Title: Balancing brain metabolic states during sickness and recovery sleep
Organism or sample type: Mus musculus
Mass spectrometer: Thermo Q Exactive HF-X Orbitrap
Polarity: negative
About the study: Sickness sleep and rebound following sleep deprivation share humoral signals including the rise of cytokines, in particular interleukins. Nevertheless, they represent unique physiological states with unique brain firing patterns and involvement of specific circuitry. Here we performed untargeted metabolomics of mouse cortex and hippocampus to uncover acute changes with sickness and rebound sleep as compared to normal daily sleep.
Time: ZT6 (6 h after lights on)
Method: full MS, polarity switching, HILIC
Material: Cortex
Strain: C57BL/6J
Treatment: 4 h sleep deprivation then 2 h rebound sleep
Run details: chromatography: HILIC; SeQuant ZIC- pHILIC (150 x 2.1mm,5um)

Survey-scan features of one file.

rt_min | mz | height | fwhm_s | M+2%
6.62 | 208.9856 | 1.8e6 | 8 | -
6.62 | 196.0647 | 1.1e6 | 6 | -
6.62 | 226.0123 | 4.3e5 | 6 | -
6.64 | 219.1753 | 3.3e6 | 14 | -
6.64 | 222.0981 | 4.2e5 | 12 | -
6.66 | 84.0090 | 1.2e6 | 14 | -
6.66 | 258.0748 | 4.3e5 | 14 | -
6.68 | 147.0297 | 1.6e6 | 18 | -
6.70 | 196.0647 | 1.6e6 | 5 | -
6.70 | 89.0244 | 1.3e6 | 5 | -
6.70 | 76.9700 | 8.4e5 | 17 | -
6.72 | 165.0192 | 1.6e6 | 34 | -
6.72 | 102.0559 | 7.4e5 | 34 | -
6.73 | 143.1076 | 3.0e6 | 5 | -
6.73 | 489.2388 | 3.2e5 | 10 | -
6.75 | 73.0294 | 1.8e6 | 17 | -
6.79 | 187.0974 | 7.4e5 | 10 | -
6.83 | 143.1076 | 3.0e6 | 8 | -
6.83 | 203.0825 | 2.1e6 | 10 | 5
6.83 | 316.9806 | 5.0e5 | 11 | -
6.83 | 334.9913 | 3.2e5 | 11 | -
6.85 | 239.0035 | 6.4e5 | 10 | -
6.87 | 117.0192 | 7.4e5 | 231 | -
6.88 | 87.0450 | 3.1e6 | 5 | -
6.88 | 147.0297 | 2.3e6 | 15 | -
6.88 | 142.9984 | 1.1e6 | 17 | -
6.88 | 189.0039 | 6.3e5 | 26 | -
6.88 | 242.0781 | 5.7e5 | 10 | -
6.88 | 278.0546 | 4.1e5 | 11 | -
6.90 | 89.0243 | 1.4e6 | 19 | -
6.90 | 294.9931 | 1.1e6 | 26 | -
6.90 | 78.9590 | 5.3e5 | 6 | -
6.90 | 123.0215 | 5.3e5 | 7 | -
6.90 | 189.0403 | 4.9e5 | 9 | -
6.90 | 198.9542 | 3.9e5 | 82 | -
6.90 | 72.9430 | 3.8e5 | 12 | -
6.90 | 212.0232 | 3.1e5 | 8 | -
6.90 | 163.0246 | 2.6e5 | 10 | -
6.92 | 181.0287 | 1.6e6 | 10 | 4
6.92 | 111.0086 | 1.0e6 | 26 | -
6.92 | 312.9081 | 9.7e5 | 20 | -
6.92 | 258.9208 | 8.3e5 | 18 | -
6.94 | 94.9250 | 9.0e5 | 10 | -
6.94 | 232.9245 | 5.0e5 | 25 | -
6.94 | 94.9902 | 3.9e5 | 28 | -
6.94 | 288.9087 | 3.1e5 | 18 | -
6.94 | 132.9541 | 3.0e5 | 12 | -
6.94 | 153.0304 | 2.8e5 | 10 | -
6.96 | 208.9857 | 4.3e6 | 24 | 34
6.96 | 196.0647 | 2.6e6 | 16 | -
6.96 | 243.0620 | 2.1e6 | 10 | -
6.96 | 210.9315 | 2.1e6 | 19 | -
6.96 | 256.0592 | 1.6e6 | 11 | 30
6.96 | 142.9984 | 1.2e6 | 8 | -
6.96 | 330.9186 | 1.1e6 | 16 | 42
6.96 | 92.9279 | 1.1e6 | 10 | -
6.96 | 215.0327 | 1.1e6 | 18 | 37
6.96 | 134.8945 | 1.0e6 | 25 | -
6.96 | 130.9571 | 9.1e5 | 12 | -
6.96 | 286.9117 | 7.8e5 | 18 | -
6.96 | 99.0086 | 7.2e5 | 37 | -
6.96 | 132.8677 | 5.5e5 | 26 | -
6.96 | 209.9340 | 5.1e5 | 18 | 33
6.96 | 70.9460 | 4.6e5 | 11 | -
6.96 | 188.0927 | 3.8e5 | 38 | -
6.96 | 276.9313 | 3.4e5 | 19 | -
6.96 | 134.8646 | 2.8e5 | 27 | -
6.98 | 226.0123 | 8.6e5 | 23 | 36
6.98 | 178.0542 | 5.3e5 | 25 | -
6.98 | 314.9051 | 4.4e5 | 20 | -
7.00 | 76.9700 | 7.0e5 | 5 | -
7.00 | 136.8915 | 3.1e5 | 23 | -
7.02 | 145.0141 | 8.8e5 | 105 | -
7.02 | 317.0988 | 3.7e5 | 15 | -
7.02 | 94.9883 | 3.2e5 | 16 | -
7.02 | 139.0164 | 2.9e5 | 10 | -
7.04 | 166.9935 | 1.1e6 | 30 | -
7.04 | 115.0399 | 8.2e5 | 16 | -
7.05 | 84.0090 | 1.2e6 | 15 | -
7.07 | 121.0294 | 4.2e6 | 24 | -
7.07 | 76.9700 | 8.2e5 | 7 | -
7.07 | 96.9773 | 7.1e5 | 11 | -
7.09 | 138.0195 | 3.5e6 | 30 | -
7.09 | 143.1076 | 3.2e6 | 8 | -
7.09 | 252.0659 | 8.5e5 | 12 | -
7.09 | 336.8982 | 5.3e5 | 62 | -
7.09 | 78.9590 | 5.0e5 | 12 | -
7.09 | 123.9019 | 3.8e5 | 57 | -
7.11 | 172.9578 | 1.2e6 | 7 | -
7.13 | 107.0363 | 3.6e6 | 5 | -
7.13 | 132.0566 | 1.5e6 | 7 | -
7.13 | 106.0410 | 1.1e6 | 6 | -
7.13 | 148.0515 | 6.2e5 | 7 | -
7.13 | 109.0406 | 4.8e5 | 6 | -
7.13 | 163.0620 | 4.5e5 | 5 | -
7.13 | 171.0661 | 3.9e5 | 116 | -
7.13 | 136.0515 | 3.5e5 | 8 | -
7.13 | 159.0667 | 3.4e5 | 5 | -
7.13 | 134.0359 | 3.1e5 | 6 | -
7.15 | 112.9855 | 6.7e5 | 29 | -
